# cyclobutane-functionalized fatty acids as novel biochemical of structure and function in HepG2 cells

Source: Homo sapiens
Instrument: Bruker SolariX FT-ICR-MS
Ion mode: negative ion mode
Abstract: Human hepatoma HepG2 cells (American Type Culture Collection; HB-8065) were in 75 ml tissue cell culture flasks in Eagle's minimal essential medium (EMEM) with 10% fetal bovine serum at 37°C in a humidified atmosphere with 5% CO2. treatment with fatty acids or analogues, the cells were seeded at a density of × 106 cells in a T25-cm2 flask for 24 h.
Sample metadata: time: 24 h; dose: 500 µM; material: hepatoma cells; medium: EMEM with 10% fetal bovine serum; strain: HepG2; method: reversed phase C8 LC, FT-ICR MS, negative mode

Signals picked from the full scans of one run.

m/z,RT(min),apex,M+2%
889.556,25.56,3.2e6,15
915.570,25.56,6.2e5,-
714.456,25.56,2.3e5,-
296.540,25.56,2.0e5,-
663.507,25.56,1.9e5,-
357.261,25.56,1.9e5,-
238.178,25.58,8.0e5,-
837.526,25.58,4.9e5,-
714.492,25.59,1.3e7,12
775.530,25.59,1.3e6,12
1429.953,25.59,4.0e5,53
787.513,25.61,8.0e5,-
687.482,25.61,2.2e5,-
1475.017,25.61,1.9e5,-
726.491,25.62,4.4e5,-
782.475,25.62,1.9e5,-
1505.978,25.64,2.1e5,-
1455.972,25.65,4.5e5,62
1277.757,25.65,3.0e5,-
1527.986,25.67,2.0e5,-
752.505,25.68,1.2e6,12
1024.627,25.68,4.0e5,-
1251.744,25.68,2.0e5,-
808.491,25.70,2.3e5,-
246.850,25.71,6.4e5,-
1481.980,25.71,3.0e5,50
1506.979,25.71,1.7e5,-
370.270,25.71,1.7e5,-
740.506,25.73,1.1e7,11
812.524,25.76,1.9e6,16
828.544,25.76,2.1e5,-
740.541,25.76,1.9e5,-
788.561,25.77,3.6e5,-
814.575,25.77,2.3e5,-
1054.636,25.79,2.7e5,-
722.497,25.79,2.4e5,-
1531.996,25.80,2.3e5,-
793.527,25.80,1.5e5,-
778.519,25.82,2.5e5,-
789.565,25.82,1.7e5,-
826.538,25.83,1.4e6,-
816.534,25.85,3.8e5,-
1532.998,25.85,2.2e5,-
748.511,25.86,3.3e5,-
790.490,25.86,1.6e5,-
263.523,25.88,2.5e5,-
790.519,25.89,4.6e6,13
852.553,25.89,6.0e5,-
673.467,25.89,6.0e5,-
610.530,25.89,2.5e5,-
817.537,25.89,2.3e5,-
648.456,25.91,1.7e5,-
978.643,25.92,7.3e5,29
1004.656,25.94,3.0e5,48
689.521,25.95,2.7e5,-
739.494,25.95,1.6e5,-
891.571,25.97,2.4e5,-
774.510,25.97,2.0e5,-
865.557,25.97,1.7e5,-
839.541,25.98,3.0e5,-
1030.671,25.98,1.6e5,-
563.495,26.00,4.8e5,-
589.509,26.00,4.2e5,-
647.453,26.00,3.8e5,-
674.470,26.00,2.4e5,-
702.492,26.01,5.3e5,-
255.523,26.01,5.3e5,-
699.482,26.01,1.7e5,-
613.493,26.03,1.0e6,-
892.574,26.03,1.6e5,-
838.538,26.04,4.6e5,-
639.495,26.04,2.6e5,-
816.599,26.04,2.1e5,-
213.180,26.04,1.8e5,-
1068.650,26.06,6.9e5,-
1334.988,26.06,1.8e5,-
639.508,26.07,3.2e6,11
728.507,26.07,1.3e6,13
665.522,26.07,7.9e5,17
752.343,26.07,6.1e5,-
1361.000,26.09,2.0e5,-
1507.994,26.10,5.7e5,-
917.585,26.10,2.9e5,-
1482.988,26.10,1.7e5,-
962.648,26.12,2.1e5,-
943.599,26.12,1.6e5,-
255.858,26.13,4.1e5,-
980.654,26.13,1.6e5,-
609.546,26.15,2.1e5,-
826.087,26.16,2.8e5,-
747.548,26.18,2.2e6,-
853.556,26.19,3.6e5,-
255.523,26.21,1.4e6,-
1548.026,26.22,2.0e5,-
1052.655,26.22,1.7e5,-
1470.041,26.25,3.1e5,-
769.530,26.27,6.8e5,-
766.577,26.27,2.4e5,-
1018.671,26.27,2.3e5,-
383.278,26.28,4.4e5,-
992.657,26.28,2.1e5,-
1050.695,26.28,1.8e5,-
255.525,26.28,1.5e5,-
1534.012,26.30,2.4e6,49
792.534,26.30,2.1e6,12
1560.020,26.30,2.4e5,-
766.521,26.31,3.2e7,12
255.523,26.31,1.9e6,-
834.504,26.31,5.9e5,-
383.264,26.31,3.0e5,-
153.316,26.31,2.1e5,-
511.400,26.31,1.6e5,-
1469.038,26.33,3.5e5,-
829.513,26.33,1.8e5,-
1549.027,26.33,1.7e5,-
1526.043,26.34,2.4e5,-
1471.045,26.34,1.7e5,-
770.532,26.34,1.5e5,-
1511.013,26.36,5.6e5,-
1498.008,26.37,2.1e5,-
1510.009,26.40,5.7e5,-
857.587,26.40,2.2e5,-
969.687,26.40,2.1e5,-
1010.678,26.40,1.5e5,-
247.522,26.41,5.8e5,-
1512.021,26.41,3.0e5,-
1483.995,26.43,3.4e5,-
747.531,26.44,1.8e5,-
1009.674,26.46,2.3e5,-
691.537,26.46,2.1e5,-
818.549,26.46,2.0e5,-
747.565,26.46,1.7e5,-
827.083,26.46,1.6e5,-
995.701,26.47,1.6e5,-
1194.727,26.49,4.2e5,27
971.703,26.49,2.6e5,-
247.857,26.50,5.3e5,-
717.482,26.52,1.9e5,-
691.593,26.52,1.6e5,-
1032.685,26.53,2.2e6,28
690.493,26.53,3.1e5,-
1475.018,26.53,2.5e5,-
716.483,26.55,4.4e5,-
638.561,26.55,2.9e5,-
805.514,26.55,1.9e5,-
1419.028,26.55,1.7e5,-
986.683,26.55,1.5e5,-
371.277,26.56,4.1e5,-
1532.018,26.56,2.5e5,-
1704.151,26.56,2.3e5,-
1730.153,26.56,1.8e5,-
716.508,26.58,1.3e7,11
247.522,26.58,1.8e6,-
788.525,26.58,1.5e6,-
1006.672,26.58,1.4e6,27
238.850,26.58,8.3e5,-
664.575,26.58,3.0e5,-
1524.028,26.58,1.9e5,-
1460.003,26.59,1.5e6,49
690.589,26.59,2.9e5,-
371.265,26.59,2.9e5,-
358.269,26.59,1.8e5,-
1433.985,26.61,4.1e5,47
790.532,26.61,2.2e5,-
1446.041,26.61,1.7e5,-
742.522,26.62,3.4e7,11
247.522,26.62,2.1e6,-
754.521,26.62,9.6e5,-
667.538,26.62,5.1e5,-
641.524,26.62,4.9e5,-
371.277,26.62,4.9e5,-
148.515,26.62,2.2e5,-
717.535,26.62,2.0e5,-
1486.011,26.64,1.7e6,39
810.506,26.64,4.4e5,-
1463.012,26.64,3.7e5,-
716.473,26.64,2.5e5,-
1499.012,26.64,2.2e5,-
1502.037,26.64,2.1e5,-
870.643,26.65,9.0e5,16
743.570,26.65,1.7e5,-
1514.032,26.65,1.5e5,-
784.491,26.67,2.5e5,-
693.553,26.67,2.3e5,-
780.373,26.68,7.9e5,-
1533.021,26.68,2.5e5,-
1448.000,26.68,2.2e5,-
781.539,26.68,2.1e5,-
1525.032,26.68,2.0e5,-
1476.024,26.68,2.0e5,-
789.528,26.70,7.4e5,-
756.527,26.70,1.5e5,-
844.629,26.71,4.6e5,-
1513.030,26.71,3.0e5,-
1445.037,26.71,2.7e5,-
780.535,26.73,3.5e5,-
749.554,26.73,3.0e5,-
1016.692,26.74,3.1e5,-
815.543,26.74,1.8e5,-
961.741,26.74,1.5e5,-
